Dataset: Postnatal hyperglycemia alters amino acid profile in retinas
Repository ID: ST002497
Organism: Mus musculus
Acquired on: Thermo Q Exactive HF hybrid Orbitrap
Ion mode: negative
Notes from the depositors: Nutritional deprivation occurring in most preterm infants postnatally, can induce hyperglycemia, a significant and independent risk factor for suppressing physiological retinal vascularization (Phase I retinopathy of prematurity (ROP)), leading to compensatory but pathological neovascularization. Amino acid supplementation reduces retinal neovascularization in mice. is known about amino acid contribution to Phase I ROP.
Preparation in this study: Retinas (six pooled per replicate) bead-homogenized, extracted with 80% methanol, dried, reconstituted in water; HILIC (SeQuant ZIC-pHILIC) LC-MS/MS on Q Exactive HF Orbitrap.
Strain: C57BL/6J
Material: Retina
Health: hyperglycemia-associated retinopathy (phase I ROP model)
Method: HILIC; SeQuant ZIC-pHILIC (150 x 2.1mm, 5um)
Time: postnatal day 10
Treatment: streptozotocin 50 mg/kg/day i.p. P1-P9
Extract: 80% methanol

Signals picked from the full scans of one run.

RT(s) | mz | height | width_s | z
8 | 112.0504 | 7.5e6 | 8 | 1
8 | 102.0548 | 3.4e6 | 6 | 1
8 | 84.0079 | 2.2e6 | 8 | 1
8 | 88.0392 | 2.0e6 | 8 | 1
8 | 130.0861 | 1.7e6 | 6 | 1
8 | 255.2325 | 1.5e6 | 9 | 1
8 | 134.0460 | 1.3e6 | 6 | 1
8 | 116.0704 | 9.6e5 | 6 | 1
8 | 283.2639 | 5.5e5 | 11 | 1
8 | 137.1033 | 4.8e5 | 6 | -
8 | 164.0706 | 3.9e5 | 6 | 1
8 | 179.0550 | 3.2e5 | 8 | -
8 | 199.1695 | 2.5e5 | 9 | 1
8 | 117.0181 | 2.2e5 | 9 | -
8 | 185.1537 | 2.1e5 | 11 | 1
8 | 148.0426 | 1.9e5 | 6 | -
8 | 96.9686 | 1.8e5 | 12 | -
8 | 120.0686 | 1.7e5 | 8 | -
9 | 73.0283 | 1.2e6 | 9 | 1
9 | 80.9640 | 4.4e5 | 11 | -
9 | 146.0236 | 2.8e5 | 8 | -
9 | 219.1747 | 2.2e5 | 14 | 1
9 | 93.0334 | 2.1e5 | 18 | -
13 | 93.0002 | 1.8e5 | 14 | -
14 | 116.9273 | 3.0e5 | 15 | -
14 | 162.9590 | 2.1e5 | 128 | -
25 | 131.0351 | 3.1e5 | 10 | -
33 | 172.9569 | 2.0e5 | 129 | -
44 | 107.0351 | 4.3e6 | 163 | 1
44 | 228.9312 | 1.6e5 | 128 | -
67 | 106.0398 | 1.2e7 | 163 | 1
67 | 109.0395 | 1.5e6 | 160 | -
67 | 132.0555 | 1.2e6 | 83 | 1
67 | 145.0508 | 1.1e6 | 83 | 1
67 | 91.0289 | 8.3e5 | 159 | -
67 | 163.0614 | 7.4e5 | 83 | 1
67 | 133.0508 | 6.7e5 | 83 | 1
67 | 131.0351 | 6.5e5 | 83 | -
67 | 148.0505 | 5.2e5 | 68 | 1
67 | 121.0508 | 5.2e5 | 67 | -
